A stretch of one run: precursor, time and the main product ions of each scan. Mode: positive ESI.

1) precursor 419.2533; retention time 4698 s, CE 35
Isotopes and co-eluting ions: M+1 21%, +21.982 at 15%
mz <- c(143.9864, 192.1850, 193.1371, 196.0961, 210.0488, 215.1207, 222.2025, 225.1800, 239.0989, 258.2051, 259.1894, 267.2796, 276.2208, 324.1479, 356.3656, 373.3882, 374.3968, 383.3112, 384.3266, 391.3280, 401.3186, 402.3376)
intensity <- c(74, 28, 24, 22, 36, 21, 24, 32, 181, 50, 66, 27, 48, 24, 35, 79, 34, 352, 241, 28, 999, 702)

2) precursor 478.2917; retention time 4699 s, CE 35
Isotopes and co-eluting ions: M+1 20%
mz <- c(337.3232, 460.3144)
intensity <- c(999, 41)

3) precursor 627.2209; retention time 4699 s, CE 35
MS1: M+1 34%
mz <- c(299.2739, 351.1563, 365.2192, 417.2288, 445.3601, 471.2632, 485.2622, 489.0521, 503.2778, 507.1886, 591.4370, 609.1806)
intensity <- c(54, 999, 94, 22, 21, 47, 30, 381, 23, 29, 31, 111)

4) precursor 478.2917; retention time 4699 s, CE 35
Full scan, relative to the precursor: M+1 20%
mz <- c(337.3622, 338.3772, 460.2746)
intensity <- c(999, 261, 45)

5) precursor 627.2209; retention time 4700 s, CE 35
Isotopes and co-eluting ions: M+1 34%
mz <- c(299.1549, 351.1466, 365.2269, 471.2698, 485.3217, 488.5388, 489.1901, 503.1271, 506.9789, 591.3083, 609.1776)
intensity <- c(33, 999, 80, 46, 32, 92, 366, 25, 32, 40, 139)

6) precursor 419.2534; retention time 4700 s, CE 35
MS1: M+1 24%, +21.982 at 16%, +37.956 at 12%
mz <- c(143.9744, 171.1616, 193.1766, 210.0790, 222.1649, 225.1446, 239.0582, 258.2508, 259.1289, 260.0888, 267.0638, 276.2625, 324.3506, 356.3878, 359.2418, 373.3775, 374.4380, 383.3107, 384.3656, 391.4168, 401.3182, 402.2813)
intensity <- c(83, 22, 29, 33, 30, 25, 202, 40, 57, 26, 33, 42, 29, 24, 23, 73, 30, 367, 219, 33, 999, 660)

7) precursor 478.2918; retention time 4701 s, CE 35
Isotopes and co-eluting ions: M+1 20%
mz <- c(337.3282, 460.2820)
intensity <- c(999, 32)

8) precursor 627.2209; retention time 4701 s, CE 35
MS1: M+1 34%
mz <- c(299.1473, 351.1669, 365.1995, 445.2471, 463.2773, 471.2629, 485.1848, 488.4720, 489.0817, 506.9506, 591.2997, 609.3080)
intensity <- c(67, 999, 98, 24, 20, 51, 34, 51, 308, 29, 34, 108)

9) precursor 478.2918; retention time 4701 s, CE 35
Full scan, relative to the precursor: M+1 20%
mz <- c(337.2947, 338.3317, 460.3336)
intensity <- c(999, 285, 48)

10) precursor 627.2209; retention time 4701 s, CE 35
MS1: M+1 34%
mz <- c(299.2102, 351.1403, 365.1238, 471.2404, 485.2097, 488.3461, 489.0379, 503.1664, 507.2524, 591.2999, 609.1864)
intensity <- c(53, 999, 76, 57, 29, 40, 424, 22, 21, 41, 114)

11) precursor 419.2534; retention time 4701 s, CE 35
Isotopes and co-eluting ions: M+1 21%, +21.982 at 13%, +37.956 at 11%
mz <- c(143.9787, 171.1660, 192.1240, 193.1336, 196.1619, 210.0783, 222.1125, 223.1956, 230.9873, 239.1620, 258.1987, 259.2664, 276.1429, 356.3928, 373.3718, 374.4533, 383.3223, 384.3222, 387.3159, 391.3793, 401.3199, 402.2624)
intensity <- c(83, 28, 31, 40, 23, 54, 21, 24, 27, 242, 52, 88, 54, 34, 91, 40, 432, 258, 29, 31, 999, 708)

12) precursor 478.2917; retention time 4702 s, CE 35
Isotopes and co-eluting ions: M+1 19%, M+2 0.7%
mz <- c(337.3184, 460.3151)
intensity <- c(999, 36)

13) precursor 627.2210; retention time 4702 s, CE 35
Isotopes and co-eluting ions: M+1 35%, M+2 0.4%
mz <- c(299.0628, 351.1302, 365.1370, 463.3596, 471.2832, 485.3243, 489.0248, 507.2672, 591.3928, 609.2138)
intensity <- c(54, 999, 78, 23, 46, 30, 373, 26, 38, 107)

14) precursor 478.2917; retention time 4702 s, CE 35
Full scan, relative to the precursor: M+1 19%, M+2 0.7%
mz <- c(337.3671, 338.3296, 460.2805)
intensity <- c(999, 412, 43)

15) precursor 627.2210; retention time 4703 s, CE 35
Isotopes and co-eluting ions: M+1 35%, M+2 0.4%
mz <- c(241.1419, 299.1143, 351.1805, 365.2343, 417.2572, 463.3497, 471.2628, 485.1686, 488.9665, 503.2053, 507.0816, 591.2830, 608.8228, 609.4240)
intensity <- c(20, 38, 999, 83, 22, 23, 49, 30, 457, 26, 46, 37, 24, 88)

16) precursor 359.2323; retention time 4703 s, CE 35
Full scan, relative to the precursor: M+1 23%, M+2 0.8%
mz <- c(259.3267, 276.1961, 282.3337, 296.2734, 299.3176, 300.3122, 313.3056, 314.3091, 317.3655, 324.3657, 331.3593, 341.3896, 342.3077)
intensity <- c(22, 86, 37, 31, 34, 36, 37, 131, 25, 102, 123, 218, 999)

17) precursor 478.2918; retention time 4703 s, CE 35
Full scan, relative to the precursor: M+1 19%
mz <- c(337.3123, 460.3007)
intensity <- c(999, 43)

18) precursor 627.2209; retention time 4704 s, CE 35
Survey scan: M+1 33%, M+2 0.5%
mz <- c(299.1013, 351.1411, 365.2178, 445.3290, 463.3606, 471.1942, 485.2311, 488.4152, 489.1976, 503.2662, 507.0717, 591.3865, 609.1724)
intensity <- c(48, 999, 76, 25, 23, 40, 29, 55, 314, 20, 23, 36, 128)

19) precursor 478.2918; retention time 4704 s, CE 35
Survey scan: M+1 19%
mz <- c(337.3726, 338.3733, 460.2435)
intensity <- c(999, 248, 40)

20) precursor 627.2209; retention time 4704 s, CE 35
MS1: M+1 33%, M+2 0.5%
mz <- c(299.1053, 351.1435, 365.2087, 417.2512, 471.3106, 485.1590, 488.4455, 489.1930, 503.3359, 506.9771, 591.3995, 609.2174)
intensity <- c(56, 999, 84, 22, 55, 38, 62, 405, 21, 32, 43, 139)

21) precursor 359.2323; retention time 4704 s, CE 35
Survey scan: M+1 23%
mz <- c(149.9883, 276.2087, 282.2471, 299.2847, 313.3077, 314.3034, 317.3734, 324.1650, 331.3723, 341.2439, 342.2685)
intensity <- c(21, 83, 42, 31, 30, 132, 20, 120, 123, 173, 999)

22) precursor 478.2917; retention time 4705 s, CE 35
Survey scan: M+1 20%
mz <- c(337.3300, 460.2727)
intensity <- c(999, 37)

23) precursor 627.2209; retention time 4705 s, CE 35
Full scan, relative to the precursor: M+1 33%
mz <- c(299.1241, 351.2254, 365.1150, 445.3296, 463.3294, 471.2934, 485.2950, 488.9966, 591.3248, 609.4072)
intensity <- c(53, 999, 84, 24, 20, 54, 28, 390, 41, 99)

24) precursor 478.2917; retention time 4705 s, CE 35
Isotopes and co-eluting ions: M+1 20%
mz <- c(337.3326, 338.3517, 460.2695, 461.3061)
intensity <- c(999, 470, 42, 22)

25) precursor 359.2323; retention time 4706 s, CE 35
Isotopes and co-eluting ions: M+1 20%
mz <- c(150.0766, 276.2357, 282.2134, 296.3344, 299.2836, 300.2602, 314.3198, 317.3640, 324.2869, 331.3985, 342.2746)
intensity <- c(21, 95, 40, 39, 28, 43, 129, 24, 116, 121, 999)

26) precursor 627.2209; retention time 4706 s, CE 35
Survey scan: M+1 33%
mz <- c(241.2189, 299.2117, 351.1604, 365.2227, 417.2825, 471.1774, 485.3268, 489.0141, 591.3693, 609.2172)
intensity <- c(20, 36, 999, 95, 27, 48, 39, 526, 31, 134)

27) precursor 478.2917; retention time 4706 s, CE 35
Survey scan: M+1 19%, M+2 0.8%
mz <- c(337.3332, 460.4339)
intensity <- c(999, 34)

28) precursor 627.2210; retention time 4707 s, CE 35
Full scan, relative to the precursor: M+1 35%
mz <- c(299.2274, 351.1459, 365.1558, 463.3874, 471.1905, 485.2526, 489.0016, 506.3623, 591.3724, 609.4116)
intensity <- c(52, 999, 82, 21, 60, 32, 414, 20, 44, 108)

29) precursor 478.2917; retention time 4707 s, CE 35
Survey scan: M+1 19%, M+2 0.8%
mz <- c(337.3255, 338.3400, 460.2784)
intensity <- c(999, 271, 44)

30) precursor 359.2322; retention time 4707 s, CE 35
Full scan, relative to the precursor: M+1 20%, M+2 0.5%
mz <- c(259.2249, 276.3246, 282.1633, 296.2112, 299.3230, 300.2591, 313.3435, 314.2893, 324.2475, 331.2739, 341.2807, 342.2715)
intensity <- c(24, 75, 46, 28, 27, 41, 35, 123, 113, 125, 196, 999)

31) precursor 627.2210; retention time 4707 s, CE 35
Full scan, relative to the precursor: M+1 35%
mz <- c(299.1530, 351.1461, 365.1680, 417.2925, 471.3024, 485.2461, 488.9940, 503.2282, 506.9350, 591.3003, 609.2844)
intensity <- c(50, 999, 75, 25, 49, 31, 486, 22, 42, 37, 131)

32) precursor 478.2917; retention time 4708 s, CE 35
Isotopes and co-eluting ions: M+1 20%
mz <- c(337.3152, 460.3119)
intensity <- c(999, 37)

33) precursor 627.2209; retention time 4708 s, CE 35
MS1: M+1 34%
mz <- c(299.2083, 351.1822, 365.1220, 417.2723, 445.3000, 463.2981, 471.2628, 485.2723, 488.3137, 489.0615, 503.1388, 507.1561, 591.3964, 609.2156)
intensity <- c(57, 999, 96, 22, 23, 26, 54, 29, 38, 358, 25, 22, 47, 118)

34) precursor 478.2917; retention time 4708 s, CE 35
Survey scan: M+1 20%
mz <- c(337.3662, 338.3539, 460.2794)
intensity <- c(999, 309, 44)

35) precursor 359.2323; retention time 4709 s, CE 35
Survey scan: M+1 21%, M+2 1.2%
mz <- c(149.9967, 276.3136, 282.3293, 296.1998, 299.1891, 300.2726, 313.2220, 314.2903, 317.3492, 324.2442, 331.3008, 341.4220, 342.2877)
intensity <- c(25, 101, 44, 31, 35, 48, 29, 135, 28, 102, 119, 229, 999)

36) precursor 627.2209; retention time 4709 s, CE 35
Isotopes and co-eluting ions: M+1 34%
mz <- c(241.2307, 299.2169, 351.1879, 365.1469, 463.2294, 471.2687, 485.2740, 488.4040, 489.0983, 506.7971, 591.4056, 609.2268)
intensity <- c(23, 38, 999, 96, 27, 63, 36, 69, 395, 25, 45, 143)

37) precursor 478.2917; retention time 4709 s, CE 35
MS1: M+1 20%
mz <- c(337.3421, 460.2872)
intensity <- c(999, 38)

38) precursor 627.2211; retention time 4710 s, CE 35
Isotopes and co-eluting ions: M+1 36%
mz <- c(299.2119, 351.1645, 365.1045, 471.2447, 485.4045, 488.9996, 506.1132, 591.3810, 608.6345, 609.2717)
intensity <- c(62, 999, 82, 59, 26, 409, 37, 44, 30, 139)

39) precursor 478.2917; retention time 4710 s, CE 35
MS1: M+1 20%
mz <- c(337.3189, 338.3298, 460.2820)
intensity <- c(999, 336, 45)

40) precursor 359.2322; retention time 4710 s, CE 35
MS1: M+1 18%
mz <- c(259.1694, 276.2463, 282.2478, 296.3004, 299.2574, 300.2175, 313.2298, 314.3314, 324.3461, 331.3916, 342.2568)
intensity <- c(26, 93, 29, 30, 27, 45, 33, 130, 96, 126, 999)

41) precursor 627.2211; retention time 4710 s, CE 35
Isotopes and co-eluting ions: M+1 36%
mz <- c(299.1207, 351.1368, 365.1586, 463.3223, 471.2165, 485.2941, 488.3450, 489.0640, 503.1570, 507.0168, 591.2418, 609.1791)
intensity <- c(47, 999, 88, 22, 37, 33, 65, 395, 28, 35, 44, 146)

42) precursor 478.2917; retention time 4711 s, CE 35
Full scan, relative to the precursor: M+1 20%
mz <- c(337.3191, 460.2919)
intensity <- c(999, 35)

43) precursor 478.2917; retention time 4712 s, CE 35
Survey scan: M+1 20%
mz <- c(337.3501, 338.3859, 460.2829)
intensity <- c(999, 214, 44)

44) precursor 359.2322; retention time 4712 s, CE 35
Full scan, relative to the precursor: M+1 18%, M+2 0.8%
mz <- c(149.9076, 259.2394, 276.2725, 282.1318, 296.2840, 299.2316, 300.2131, 314.2493, 317.3453, 324.3492, 331.3652, 342.2960)
intensity <- c(22, 24, 115, 47, 39, 32, 34, 130, 22, 103, 156, 999)

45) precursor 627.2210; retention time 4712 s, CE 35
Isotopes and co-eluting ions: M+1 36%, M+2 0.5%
mz <- c(241.0795, 299.1384, 351.1633, 365.2562, 417.2427, 471.2920, 485.2989, 488.4697, 489.0956, 503.3001, 507.0795, 591.3903, 609.2471, 610.3541)
intensity <- c(24, 54, 999, 96, 28, 29, 29, 78, 362, 35, 46, 42, 152, 23)

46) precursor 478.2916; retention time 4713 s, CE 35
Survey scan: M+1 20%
mz <- c(337.3350, 460.3758)
intensity <- c(999, 36)

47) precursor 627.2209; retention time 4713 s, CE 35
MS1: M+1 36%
mz <- c(241.2539, 299.2531, 351.1729, 365.2000, 386.1013, 417.3204, 445.4399, 463.2547, 471.1915, 485.3915, 488.4535, 489.2051, 503.2856, 506.3292, 507.1761, 591.2773, 609.1877)
intensity <- c(20, 42, 999, 76, 22, 20, 23, 26, 58, 26, 60, 335, 23, 29, 22, 47, 140)

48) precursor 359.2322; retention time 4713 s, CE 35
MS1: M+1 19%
mz <- c(149.9192, 258.2568, 276.2031, 282.1548, 313.2696, 314.2987, 317.3617, 324.3571, 331.3127, 341.3829, 342.3018)
intensity <- c(25, 20, 109, 43, 25, 117, 26, 106, 141, 232, 999)

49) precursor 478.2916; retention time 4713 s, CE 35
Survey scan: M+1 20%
mz <- c(337.3485, 338.3569, 460.3480)
intensity <- c(999, 273, 52)

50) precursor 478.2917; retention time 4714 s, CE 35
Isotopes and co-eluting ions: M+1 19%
mz <- c(337.3290, 460.3841)
intensity <- c(999, 31)

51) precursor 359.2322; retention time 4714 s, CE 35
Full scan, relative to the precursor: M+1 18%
mz <- c(276.2218, 282.2861, 296.2238, 299.2688, 300.3140, 313.2927, 314.2852, 317.3751, 324.2549, 331.3727, 341.2363, 342.3335)
intensity <- c(78, 26, 31, 28, 38, 32, 108, 27, 105, 128, 172, 999)

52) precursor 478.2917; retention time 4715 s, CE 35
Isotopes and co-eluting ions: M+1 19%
mz <- c(337.3163, 338.3225, 460.2818, 461.3318)
intensity <- c(999, 349, 49, 20)

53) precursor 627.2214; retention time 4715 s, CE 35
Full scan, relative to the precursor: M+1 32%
mz <- c(241.1843, 297.1218, 299.1802, 351.1337, 365.2331, 386.0917, 445.2388, 471.3042, 485.3029, 488.3324, 489.0789, 506.0974, 506.9903, 591.3577, 608.5592, 609.2244)
intensity <- c(42, 23, 54, 999, 88, 36, 22, 35, 35, 54, 360, 48, 45, 53, 37, 153)

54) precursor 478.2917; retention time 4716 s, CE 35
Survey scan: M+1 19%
mz <- c(337.3225, 460.2823)
intensity <- c(999, 40)

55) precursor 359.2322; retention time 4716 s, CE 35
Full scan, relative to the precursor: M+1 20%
mz <- c(149.9901, 259.2996, 276.2411, 282.2789, 296.2866, 299.3281, 300.3337, 313.2927, 317.3177, 324.2486, 331.2954, 341.2578, 342.2957)
intensity <- c(22, 25, 102, 36, 37, 36, 33, 34, 23, 100, 124, 181, 999)

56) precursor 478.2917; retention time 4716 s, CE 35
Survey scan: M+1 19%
mz <- c(337.3315, 338.3428, 460.2868)
intensity <- c(999, 300, 52)

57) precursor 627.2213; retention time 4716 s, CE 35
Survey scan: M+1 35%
mz <- c(297.1906, 299.1885, 351.1290, 365.2016, 368.1518, 385.9459, 463.4636, 471.1671, 485.3358, 487.8896, 489.0203, 503.2916, 506.1259, 507.2193, 581.3458, 591.4208, 608.6966, 609.3636)
intensity <- c(28, 76, 999, 83, 21, 37, 30, 115, 26, 23, 405, 25, 84, 58, 23, 70, 80, 121)

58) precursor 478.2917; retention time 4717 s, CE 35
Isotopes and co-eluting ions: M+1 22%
mz <- c(337.3224, 460.3124)
intensity <- c(999, 33)

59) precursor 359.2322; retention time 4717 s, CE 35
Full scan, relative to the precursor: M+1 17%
mz <- c(149.9714, 276.2770, 282.1611, 296.2884, 299.2849, 300.3242, 313.3318, 314.2766, 324.3756, 331.3004, 341.2404, 342.2953)
intensity <- c(20, 71, 32, 29, 25, 36, 24, 114, 95, 134, 178, 999)

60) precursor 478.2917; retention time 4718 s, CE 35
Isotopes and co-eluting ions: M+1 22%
mz <- c(337.3502, 338.3524, 460.3010)
intensity <- c(999, 168, 45)

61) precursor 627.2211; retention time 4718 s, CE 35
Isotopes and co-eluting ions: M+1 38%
mz <- c(239.1949, 241.1756, 299.0818, 351.2401, 365.2548, 386.2162, 445.3362, 463.3903, 471.2902, 485.4922, 488.2213, 489.1437, 506.1741, 506.9250, 591.3021, 608.6176, 609.4168)
intensity <- c(23, 27, 46, 999, 79, 21, 24, 40, 32, 42, 66, 425, 71, 42, 39, 103, 158)

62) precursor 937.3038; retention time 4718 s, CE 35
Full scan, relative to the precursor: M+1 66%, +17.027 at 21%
mz <- c(546.9855, 555.7834, 593.5731, 611.5687, 645.2570, 677.5945, 689.4329, 770.8892, 798.2366, 822.3350, 864.8210, 865.5901, 874.7145, 890.3781, 893.1379, 896.8401, 901.4201, 904.9704, 906.6112, 910.7046, 918.4632, 919.5237)
intensity <- c(809, 519, 498, 489, 502, 479, 694, 841, 542, 528, 499, 589, 484, 544, 507, 727, 890, 905, 773, 771, 999, 956)

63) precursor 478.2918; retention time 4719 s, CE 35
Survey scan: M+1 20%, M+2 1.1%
mz <- c(337.2943, 460.3358)
intensity <- c(999, 38)

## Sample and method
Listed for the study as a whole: Petroselinum crispum, blank sample
Acquired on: LTQ-FT (Thermo Fisher Scientific)
Sample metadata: tissue: root; organism: Petroselinum crispum; treatment: cultivation shelf grown; cultivar: Paramount
Data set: LC-MS analysis of parsley
